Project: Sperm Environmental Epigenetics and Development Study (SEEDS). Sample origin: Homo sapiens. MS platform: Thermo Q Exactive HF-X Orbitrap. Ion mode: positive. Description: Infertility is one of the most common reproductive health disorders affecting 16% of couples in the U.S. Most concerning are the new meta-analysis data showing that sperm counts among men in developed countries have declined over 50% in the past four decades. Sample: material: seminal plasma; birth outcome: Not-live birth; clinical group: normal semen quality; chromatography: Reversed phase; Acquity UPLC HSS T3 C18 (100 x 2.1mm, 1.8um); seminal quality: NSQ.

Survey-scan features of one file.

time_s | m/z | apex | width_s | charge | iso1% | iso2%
818 | 134.1176 | 2.1e7 | 16 | - | - | -
818 | 293.2086 | 2.7e6 | 5 | - | - | -
818 | 331.1879 | 2.2e6 | 5 | - | - | -
822 | 196.0030 | 1.6e7 | 30 | - | - | -
822 | 174.9757 | 1.4e6 | 304 | - | - | -
822 | 149.0157 | 8.1e5 | 44 | - | - | -
824 | 163.9768 | 1.5e7 | 19 | - | - | -
824 | 272.2947 | 2.9e6 | 5 | - | - | -
824 | 185.9742 | 1.1e6 | 245 | - | - | -
824 | 332.3310 | 1.0e6 | 6 | - | - | -
826 | 293.2086 | 2.7e6 | 6 | - | - | -
826 | 267.1928 | 7.5e5 | 9 | - | - | -
826 | 222.9946 | 6.3e5 | 148 | - | - | -
827 | 277.1798 | 2.2e7 | 5 | - | - | -
827 | 118.9791 | 1.8e7 | 47 | - | - | -
827 | 299.1618 | 1.2e7 | 5 | - | - | -
827 | 331.1880 | 9.6e6 | 5 | - | - | -
827 | 133.0347 | 7.9e6 | 338 | - | - | -
827 | 316.2846 | 3.4e6 | 6 | - | - | -
827 | 161.0962 | 3.1e6 | 6 | - | - | -
827 | 337.0749 | 2.6e6 | 14 | - | - | -
827 | 235.1671 | 9.4e5 | 20 | - | - | -
827 | 209.0333 | 6.0e5 | 266 | - | - | -
829 | 289.1773 | 1.2e6 | 8 | - | - | -
830 | 335.2191 | 1.1e6 | 6 | - | - | -
832 | 129.0304 | 8.9e6 | 12 | - | - | -
832 | 253.2138 | 5.9e6 | 9 | - | - | -
832 | 257.1511 | 4.0e6 | 5 | - | - | -
832 | 337.2348 | 2.7e6 | 5 | - | - | -
832 | 233.0697 | 1.6e6 | 246 | - | - | -
833 | 121.9873 | 8.0e6 | 194 | - | - | -
833 | 135.0330 | 3.6e6 | 245 | - | - | -
833 | 172.9790 | 2.0e6 | 314 | - | - | -
833 | 221.1512 | 2.0e6 | 6 | - | - | -
833 | 219.1381 | 1.4e6 | 6 | - | - | -
833 | 176.9745 | 9.7e5 | 305 | - | - | -
835 | 168.9804 | 2.3e7 | 33 | - | - | -
835 | 134.1176 | 2.2e7 | 22 | - | - | -
835 | 122.9750 | 1.1e7 | 31 | - | - | -
836 | 151.0054 | 2.2e7 | 28 | - | - | -
836 | 99.0805 | 1.6e7 | 56 | - | - | -
836 | 163.9876 | 1.6e7 | 56 | 1 | 4 | -
836 | 132.9584 | 1.1e7 | 24 | - | - | -
836 | 384.2203 | 4.1e6 | 9 | - | - | -
836 | 344.3159 | 7.9e5 | 6 | - | - | -
838 | 219.1744 | 4.5e6 | 6 | - | - | -
838 | 119.0857 | 1.0e6 | 5 | - | - | -
841 | 301.1410 | 3.0e6 | 6 | - | - | -
841 | 281.1722 | 9.5e5 | 13 | - | - | -
843 | 73.0648 | 8.3e6 | 560 | - | - | -
843 | 191.0856 | 5.5e6 | 5 | - | - | -
844 | 171.0096 | 8.9e5 | 152 | - | - | -
846 | 93.0547 | 2.0e6 | 554 | - | - | -
849 | 181.0385 | 1.0e7 | 75 | - | - | -
849 | 337.2348 | 4.4e6 | 6 | 1 | 18 | -
849 | 255.0207 | 7.5e5 | 151 | - | - | -
849 | 297.2424 | 6.8e5 | 8 | - | - | -
849 | 279.2320 | 6.2e5 | 14 | - | - | -
851 | 151.0054 | 2.2e7 | 21 | - | - | -
851 | 99.0805 | 1.5e7 | 60 | - | - | -
851 | 196.0030 | 1.3e7 | 63 | - | - | -
851 | 182.0237 | 1.3e7 | 60 | - | - | -
851 | 122.9750 | 1.1e7 | 24 | 1 | 3 | -
851 | 173.0289 | 9.8e6 | 24 | - | - | -
851 | 129.0304 | 9.7e6 | 33 | - | - | -
851 | 365.1359 | 7.2e6 | 6 | - | - | -
851 | 243.1355 | 4.2e6 | 5 | - | - | -
851 | 163.0754 | 3.1e6 | 6 | - | - | -
851 | 161.0962 | 2.9e6 | 5 | - | - | -
851 | 289.1773 | 1.8e6 | 5 | - | - | -
851 | 291.1928 | 8.5e5 | 8 | - | - | -
852 | 255.1929 | 4.9e6 | 8 | - | - | -
852 | 344.3158 | 1.1e6 | 5 | - | - | -
856 | 339.2505 | 1.1e7 | 8 | - | - | -
859 | 149.0158 | 6.0e5 | 44 | - | - | -
860 | 149.0233 | 2.2e7 | 6 | - | - | -
860 | 91.0543 | 1.8e7 | 6 | - | - | -
860 | 313.1434 | 1.6e7 | 6 | - | - | -
860 | 342.3367 | 2.6e6 | 6 | - | - | -
860 | 138.9835 | 1.3e6 | 183 | - | - | -
862 | 291.2294 | 2.3e6 | 5 | - | - | -
864 | 279.1591 | 2.3e7 | 5 | 1 | 18 | -
864 | 150.0268 | 4.7e6 | 6 | - | - | -
864 | 205.0860 | 2.4e6 | 5 | - | - | -
864 | 121.0286 | 1.9e6 | 8 | - | - | -
864 | 195.0649 | 9.2e5 | 13 | - | - | -
865 | 155.9560 | 6.7e5 | 191 | - | - | -
867 | 356.3523 | 9.4e5 | 6 | - | - | -
867 | 235.1695 | 6.8e5 | 54 | - | - | -
868 | 151.0054 | 2.2e7 | 8 | - | - | -
868 | 163.9876 | 1.6e7 | 30 | 1 | 4 | -
868 | 117.9822 | 1.2e6 | 245 | - | - | -
868 | 279.1929 | 6.4e5 | 19 | - | - | -
870 | 118.9791 | 1.8e7 | 10 | - | - | -
870 | 131.9615 | 3.6e6 | 314 | - | - | -
870 | 156.9530 | 1.6e6 | 237 | - | - | -
870 | 273.1821 | 7.5e5 | 10 | - | - | -
871 | 339.2505 | 1.3e7 | 5 | - | - | -
871 | 219.1744 | 6.2e6 | 6 | - | - | -
871 | 313.2736 | 3.5e6 | 8 | - | - | -
871 | 293.2086 | 3.2e6 | 8 | 1 | 16 | -
871 | 217.0158 | 1.4e6 | 338 | - | - | -
871 | 191.9826 | 8.1e5 | 320 | - | - | -
871 | 285.2423 | 7.4e5 | 8 | - | - | -
873 | 151.0053 | 2.0e7 | 6 | - | - | -
873 | 289.1773 | 1.9e6 | 6 | - | - | -
873 | 139.0699 | 7.7e5 | 41 | - | - | -
876 | 134.0355 | 1.0e6 | 342 | - | - | -
876 | 139.0705 | 7.3e5 | 16 | - | - | -
878 | 372.3471 | 3.4e6 | 5 | 1 | 24 | -
881 | 118.9791 | 1.6e7 | 13 | - | - | -
883 | 163.9876 | 1.6e7 | 30 | - | - | -
883 | 295.2241 | 3.5e6 | 5 | - | - | -
883 | 255.2317 | 1.3e6 | 5 | - | - | -
883 | 123.0993 | 1.1e6 | 144 | - | - | -
883 | 335.2190 | 6.8e5 | 8 | - | - | -
884 | 154.9558 | 5.0e6 | 225 | - | - | -
884 | 153.9589 | 1.8e6 | 208 | - | - | -
884 | 185.9851 | 8.5e5 | 208 | - | - | -
886 | 122.9749 | 1.2e7 | 19 | - | - | -
886 | 132.9584 | 1.1e7 | 48 | - | - | -
887 | 269.2085 | 3.2e6 | 8 | - | - | -
890 | 151.0054 | 2.1e7 | 19 | - | - | -
890 | 161.0242 | 6.3e5 | 209 | - | - | -
892 | 344.3159 | 1.6e6 | 6 | - | - | -
892 | 313.2347 | 1.5e6 | 8 | - | - | -
895 | 370.3679 | 2.0e6 | 8 | - | - | -
895 | 263.1980 | 7.4e5 | 25 | - | - | -
897 | 129.0303 | 1.2e7 | 32 | - | - | -
898 | 118.9791 | 1.6e7 | 5 | - | - | -
898 | 199.0112 | 1.3e7 | 161 | - | - | -
898 | 165.0609 | 2.4e6 | 307 | - | - | -
900 | 121.9873 | 9.4e6 | 62 | - | - | -
900 | 186.9820 | 8.2e5 | 250 | - | - | -
902 | 118.9791 | 1.7e7 | 37 | - | - | -
902 | 132.9584 | 1.1e7 | 17 | - | - | -
902 | 199.1693 | 8.3e6 | 5 | - | - | -
902 | 111.1169 | 7.4e6 | 5 | - | - | -
902 | 341.1723 | 5.9e6 | 5 | - | - | -
902 | 139.0761 | 6.5e5 | 29 | - | - | -
903 | 129.0303 | 1.2e7 | 6 | - | - | -
903 | 75.0441 | 1.1e7 | 54 | - | - | -
903 | 397.2925 | 1.9e6 | 11 | - | - | -
903 | 249.1824 | 1.0e6 | 10 | - | - | -
903 | 153.0579 | 6.2e5 | 155 | - | - | -
905 | 151.0054 | 2.0e7 | 27 | - | - | -
905 | 122.9750 | 1.3e7 | 29 | - | - | -
906 | 73.0649 | 1.3e7 | 65 | - | - | -
906 | 83.0604 | 1.2e7 | 161 | - | - | -
906 | 319.2243 | 3.9e6 | 9 | 1 | 18 | -
906 | 395.2768 | 3.0e6 | 8 | - | - | -
908 | 321.2399 | 2.0e6 | 13 | 1 | 18 | -
908 | 311.2192 | 1.4e6 | 6 | - | - | -
908 | 150.0085 | 1.0e6 | 206 | - | - | -
910 | 283.2243 | 2.7e6 | 8 | - | - | -
910 | 305.2466 | 2.4e6 | 6 | - | - | -
914 | 139.0763 | 6.6e5 | 21 | - | - | -
916 | 129.0304 | 1.2e7 | 13 | - | - | -
916 | 759.8642 | 1.8e6 | 77 | 2 | 95 | -
916 | 759.3669 | 1.1e6 | 73 | - | - | -
917 | 132.9584 | 1.0e7 | 11 | - | - | -
917 | 283.2243 | 3.4e6 | 6 | - | - | -
917 | 80.9479 | 2.9e6 | 194 | - | - | -
921 | 526.2934 | 3.9e6 | 8 | - | - | -
921 | 309.2398 | 8.1e5 | 13 | - | - | -
922 | 331.2242 | 1.2e6 | 6 | - | - | -
922 | 757.8675 | 9.2e5 | 109 | - | - | -
924 | 129.0304 | 1.4e7 | 10 | - | - | -
924 | 132.9584 | 9.8e6 | 8 | 1 | 2 | -
924 | 307.2243 | 1.2e6 | 19 | - | - | -
924 | 139.0699 | 8.0e5 | 29 | - | - | -
925 | 118.9791 | 1.4e7 | 13 | - | - | -
925 | 321.2400 | 8.7e6 | 10 | 1 | 20 | -
925 | 228.2323 | 2.7e6 | 6 | - | - | -
925 | 375.2506 | 1.2e6 | 5 | - | - | -
925 | 299.2581 | 8.0e5 | 8 | - | - | -
927 | 151.0054 | 1.9e7 | 6 | - | - | -
927 | 323.2556 | 2.4e6 | 8 | - | - | -
927 | 283.2631 | 8.8e5 | 13 | - | - | -
929 | 419.2769 | 8.7e5 | 6 | - | - | -
930 | 151.0054 | 1.8e7 | 5 | - | - | -
930 | 365.1934 | 4.0e6 | 5 | - | - | -
930 | 357.2166 | 1.1e6 | 6 | - | - | -
932 | 285.2423 | 1.7e7 | 8 | - | - | -
932 | 387.2052 | 3.9e6 | 5 | - | - | -
932 | 313.2737 | 2.7e6 | 14 | - | - | -
933 | 297.2399 | 5.1e6 | 6 | - | - | -
933 | 139.0763 | 6.6e5 | 42 | - | - | -
935 | 369.3516 | 8.7e5 | 21 | - | - | -
938 | 425.1095 | 8.9e5 | 12 | - | - | -
940 | 267.6469 | 1.5e7 | 5 | - | - | -
940 | 758.8665 | 1.2e6 | 93 | - | - | -
941 | 313.2736 | 5.8e6 | 5 | - | - | -
941 | 311.2555 | 2.1e6 | 8 | - | - | -
943 | 297.2399 | 5.6e6 | 8 | - | - | -
943 | 295.2605 | 5.9e5 | 22 | - | - | -
944 | 151.0053 | 1.8e7 | 6 | - | - | -
944 | 167.9828 | 1.4e7 | 35 | - | - | -
944 | 427.2456 | 2.5e6 | 8 | - | - | -
944 | 758.3675 | 8.8e5 | 112 | - | - | -
949 | 122.9749 | 1.5e7 | 36 | - | - | -
949 | 118.9791 | 1.4e7 | 14 | - | - | -
949 | 163.9876 | 1.2e7 | 19 | - | - | -
949 | 107.0493 | 4.2e6 | 46 | - | - | -
949 | 553.4597 | 3.8e6 | 46 | 1 | 37 | -
951 | 151.0053 | 1.8e7 | 6 | - | - | -
951 | 75.0441 | 1.6e7 | 60 | - | - | -
951 | 548.5043 | 6.4e5 | 47 | - | - | -
952 | 167.9828 | 2.0e7 | 8 | - | - | -
952 | 277.2137 | 1.3e6 | 5 | - | - | -
952 | 125.0575 | 7.1e5 | 363 | - | - | -
954 | 151.0054 | 1.8e7 | 6 | - | - | -
957 | 309.2762 | 1.0e6 | 17 | - | - | -
959 | 652.5158 | 3.6e6 | 6 | - | - | -
959 | 510.3561 | 9.2e5 | 8 | - | - | -
960 | 167.9828 | 2.3e7 | 11 | - | - | -
960 | 101.0962 | 1.9e7 | 34 | - | - | -
960 | 151.0053 | 1.8e7 | 11 | - | - | -
960 | 129.0303 | 1.8e7 | 35 | - | - | -
960 | 199.0112 | 1.5e7 | 60 | - | - | -
960 | 118.9791 | 1.4e7 | 11 | - | - | -
960 | 192.0085 | 1.1e7 | 169 | - | - | -
960 | 121.9873 | 1.1e7 | 36 | - | - | -
960 | 108.0809 | 8.6e6 | 145 | - | - | -
963 | 337.2710 | 1.2e7 | 5 | - | - | -
963 | 157.0837 | 9.7e6 | 87 | - | - | -
963 | 378.3341 | 3.2e6 | 5 | - | - | -
963 | 95.0856 | 2.9e6 | 6 | - | - | -
963 | 109.1013 | 1.5e6 | 6 | - | - | -
965 | 335.2554 | 2.3e6 | 8 | - | - | -
966 | 129.0303 | 2.1e7 | 12 | - | - | -
971 | 95.0856 | 2.2e7 | 6 | - | - | -
971 | 525.3793 | 2.0e7 | 7 | 1 | 15 | -
971 | 359.2438 | 1.9e7 | 7 | 2 | 38 | -
971 | 350.2578 | 1.3e7 | 7 | 2 | 35 | -
971 | 433.2093 | 1.2e7 | 12 | 1 | 14 | 31
971 | 407.2747 | 7.8e6 | 9 | - | - | -
971 | 123.1169 | 7.6e6 | 6 | - | - | -
971 | 431.2090 | 7.6e6 | 12 | 1 | 20 | -
971 | 360.2408 | 7.2e6 | 7 | - | - | -
971 | 81.0699 | 7.0e6 | 6 | - | - | -
971 | 337.2920 | 7.0e6 | 9 | - | - | -
971 | 282.2790 | 4.3e6 | 4 | - | - | -
971 | 813.6851 | 4.1e6 | 6 | 1 | 53 | -
971 | 137.1326 | 3.7e6 | 9 | - | - | -
971 | 415.2366 | 3.3e6 | 10 | - | - | -
971 | 434.2059 | 3.2e6 | 10 | - | - | -
971 | 458.2330 | 2.8e6 | 7 | - | - | -
971 | 358.7446 | 2.5e6 | 7 | - | - | -
971 | 83.0855 | 2.0e6 | 6 | - | - | -
971 | 430.2121 | 1.5e6 | 9 | - | - | -
971 | 316.2843 | 1.4e6 | 9 | - | - | -
971 | 156.0996 | 1.1e6 | 7 | - | - | -
971 | 94.0414 | 1.1e6 | 10 | - | - | -
971 | 787.6689 | 9.6e5 | 4 | - | - | -
971 | 437.2021 | 9.3e5 | 9 | - | - | -
978 | 74.0682 | 8.0e5 | 144 | - | - | -
980 | 75.0441 | 1.7e7 | 13 | - | - | -
980 | 305.2474 | 1.3e7 | 8 | - | - | -
981 | 129.0303 | 2.4e7 | 13 | - | - | -
981 | 121.9873 | 1.1e7 | 14 | 1 | 3 | -
981 | 154.9558 | 3.5e6 | 28 | - | - | -
983 | 199.0111 | 1.7e7 | 20 | - | - | -
983 | 151.0054 | 1.7e7 | 11 | - | - | -
983 | 508.3401 | 1.6e7 | 5 | - | - | -
983 | 122.9749 | 1.6e7 | 15 | - | - | -
983 | 157.0837 | 1.1e7 | 15 | - | - | -
983 | 357.2998 | 4.4e6 | 6 | - | - | -
983 | 339.2893 | 4.2e6 | 6 | - | - | -
983 | 265.2525 | 3.8e6 | 6 | - | - | -
986 | 122.9851 | 2.1e6 | 17 | - | - | -
986 | 166.9805 | 6.2e5 | 59 | - | - | -
989 | 337.2711 | 2.0e6 | 6 | - | - | -
991 | 129.0288 | 8.2e5 | 17 | - | - | -
992 | 75.0441 | 1.7e7 | 26 | - | - | -
992 | 617.5120 | 1.3e6 | 14 | 1 | 42 | -
992 | 385.2348 | 5.9e5 | 10 | - | - | -
994 | 339.2871 | 1.5e6 | 11 | - | - | -
999 | 169.0472 | 6.2e5 | 67 | - | - | -
1000 | 386.2748 | 4.3e6 | 9 | - | - | -
1002 | 95.3226 | 2.4e7 | 9 | - | - | -
1002 | 376.3421 | 1.7e7 | 9 | - | - | -
1002 | 387.2751 | 1.3e7 | 9 | 2 | 43 | -
1002 | 299.2943 | 1.1e7 | 7 | - | - | -
1002 | 461.2407 | 1.1e7 | 7 | - | - | -
1002 | 95.0856 | 6.8e6 | 6 | - | - | -
1002 | 462.2377 | 6.5e6 | 7 | - | - | -
1002 | 459.2403 | 6.0e6 | 7 | - | - | -
1002 | 109.1013 | 4.1e6 | 6 | - | - | -
1002 | 463.2352 | 3.6e6 | 9 | - | - | -
1002 | 435.3060 | 3.5e6 | 9 | - | - | -
1002 | 81.0699 | 3.1e6 | 6 | - | - | -
1002 | 365.3238 | 3.1e6 | 9 | - | - | -
1002 | 123.1169 | 2.5e6 | 6 | - | - | -
1002 | 156.0997 | 2.2e6 | 7 | - | - | -
1002 | 137.1326 | 1.2e6 | 9 | - | - | -
1002 | 111.1169 | 6.9e5 | 7 | - | - | -
1002 | 94.0414 | 6.0e5 | 10 | - | - | -
1003 | 350.9875 | 7.0e5 | 45 | - | - | -
1006 | 151.0053 | 1.8e7 | 12 | - | - | -
1008 | 167.9881 | 3.7e6 | 39 | - | - | -
1009 | 157.0836 | 1.6e7 | 10 | - | - | -
1009 | 118.9791 | 1.2e7 | 10 | - | - | -
1009 | 83.0216 | 6.2e5 | 65 | - | - | -
1011 | 121.9873 | 1.8e7 | 30 | - | - | -
1011 | 122.9851 | 4.7e6 | 20 | - | - | -
1013 | 167.9783 | 7.0e5 | 30 | - | - | -
1014 | 649.5173 | 8.4e5 | 6 | - | - | -
1014 | 813.6853 | 6.5e5 | 11 | - | - | -
1016 | 168.9859 | 3.1e6 | 16 | - | - | -
1016 | 220.0141 | 5.9e5 | 112 | - | - | -
1017 | 118.9791 | 1.3e7 | 30 | - | - | -
1020 | 905.7585 | 7.1e5 | 36 | - | - | -
1020 | 904.7462 | 6.1e5 | 36 | - | - | -
1022 | 121.9873 | 2.3e7 | 11 | - | - | -
1022 | 667.5280 | 1.7e6 | 9 | 1 | 55 | -
1022 | 427.2819 | 1.2e6 | 9 | - | - | -
1022 | 313.1620 | 7.5e5 | 92 | - | - | -
1022 | 150.9699 | 7.3e5 | 6 | - | - | -
1022 | 87.0830 | 5.9e5 | 17 | - | - | -
1028 | 157.0837 | 1.9e7 | 19 | - | - | -
1028 | 150.9699 | 6.9e5 | 6 | - | - | -
1028 | 168.9760 | 6.1e5 | 29 | - | - | -
1030 | 166.9806 | 1.5e6 | 32 | - | - | -
1030 | 524.2987 | 1.0e6 | 10 | - | - | -
1030 | 903.7428 | 1.0e6 | 47 | - | - | -
1030 | 685.4363 | 6.1e5 | 90 | - | - | -
1032 | 153.0057 | 2.1e7 | 32 | - | - | -
1032 | 134.9587 | 1.7e7 | 32 | - | - | -
1032 | 167.9879 | 5.8e6 | 10 | - | - | -
1032 | 145.1337 | 3.2e6 | 67 | - | - | -
1032 | 643.5280 | 8.6e5 | 14 | - | - | -
1033 | 239.1060 | 8.8e5 | 108 | - | - | -
1033 | 801.6852 | 7.7e5 | 11 | - | - | -
1035 | 419.3156 | 1.2e7 | 10 | 1 | 30 | -
1035 | 859.6069 | 2.4e6 | 10 | 1 | 63 | -
1035 | 166.9808 | 2.2e6 | 30 | - | - | -
1035 | 521.2412 | 1.2e6 | 10 | - | - | -
1035 | 464.3735 | 9.1e5 | 10 | - | - | -
1035 | 110.3225 | 9.0e5 | 10 | - | - | -
1036 | 153.0058 | 2.2e7 | 9 | - | - | -
1036 | 201.0066 | 1.9e7 | 43 | - | - | -
1036 | 149.0235 | 6.0e6 | 13 | - | - | -
1036 | 163.0391 | 4.2e6 | 13 | - | - | -
1036 | 522.2383 | 1.0e6 | 10 | - | - | -
1036 | 553.2675 | 8.6e5 | 6 | - | - | -
1036 | 457.2713 | 8.3e5 | 9 | - | - | -
1036 | 519.2407 | 7.5e5 | 6 | - | - | -
1036 | 441.3154 | 7.4e5 | 8 | - | - | -
1036 | 492.4049 | 6.0e5 | 8 | - | - | -
1038 | 151.0054 | 1.8e7 | 30 | - | - | -
1038 | 123.9930 | 1.1e7 | 40 | - | - | -
1038 | 181.0496 | 4.1e6 | 13 | - | - | -
1039 | 157.0837 | 1.9e7 | 13 | - | - | -
1039 | 134.9587 | 1.7e7 | 11 | - | - | -
1039 | 108.0809 | 1.7e7 | 42 | - | - | -
1039 | 173.0289 | 1.7e7 | 44 | - | - | -
1039 | 74.0965 | 1.7e7 | 42 | - | - | -
1041 | 455.3133 | 6.2e6 | 11 | 1 | 33 | -
1041 | 150.9700 | 1.1e6 | 14 | - | - | -
1041 | 433.3312 | 7.0e5 | 8 | - | - | -
1044 | 120.9780 | 2.4e6 | 13 | - | - | -
1046 | 123.9930 | 1.1e7 | 10 | - | - | -
1046 | 569.4543 | 2.3e6 | 6 | - | - | -
1046 | 134.1158 | 1.5e6 | 14 | - | - | -
1046 | 164.9824 | 1.1e6 | 13 | - | - | -
1046 | 120.9768 | 1.0e6 | 51 | - | - | -
1046 | 168.9761 | 9.2e5 | 51 | - | - | -
1047 | 184.0735 | 1.6e6 | 14 | - | - | -
1054 | 644.5957 | 6.1e6 | 8 | 1 | 42 | -
1054 | 604.6031 | 1.0e6 | 6 | - | - | -
1055 | 153.0057 | 2.1e7 | 14 | - | - | -
1055 | 157.0836 | 2.0e7 | 13 | - | - | -
1055 | 211.1305 | 7.6e5 | 144 | - | - | -
1057 | 469.3290 | 1.5e7 | 6 | 1 | 30 | -
1058 | 166.9810 | 1.4e6 | 36 | - | - | -
1063 | 157.0837 | 2.0e7 | 24 | - | - | -
1063 | 153.0058 | 2.0e7 | 14 | - | - | -
1063 | 134.9587 | 1.9e7 | 25 | - | - | -
1063 | 159.9823 | 1.5e7 | 60 | - | - | -
1063 | 447.3449 | 3.2e6 | 11 | 1 | 25 | -
1063 | 249.1852 | 6.2e5 | 83 | - | - | -
1065 | 670.6117 | 2.1e6 | 8 | 1 | 51 | -
1065 | 378.7504 | 1.1e6 | 9 | - | - | -
1065 | 87.0823 | 6.0e5 | 13 | - | - | -
1066 | 168.9859 | 4.3e6 | 11 | - | - | -
1068 | 166.9875 | 4.1e6 | 9 | - | - | -
1068 | 120.9811 | 2.6e6 | 6 | - | - | -
1068 | 166.9810 | 1.7e6 | 48 | - | - | -
1073 | 380.7498 | 7.3e6 | 6 | - | - | -
1073 | 380.2507 | 6.5e6 | 5 | - | - | -
1073 | 184.0734 | 5.4e6 | 6 | - | - | -
1073 | 396.2639 | 5.2e6 | 5 | 2 | 74 | -
1073 | 379.2506 | 4.0e6 | 6 | - | - | -
1076 | 153.0057 | 2.4e7 | 14 | - | - | -
1077 | 123.9931 | 1.3e7 | 37 | - | - | -
1077 | 619.5277 | 7.5e6 | 6 | 1 | 40 | -
1077 | 837.6829 | 1.6e6 | 8 | - | - | -
1079 | 381.2975 | 1.3e6 | 8 | - | - | -
1081 | 815.7012 | 5.0e6 | 8 | 1 | 45 | -
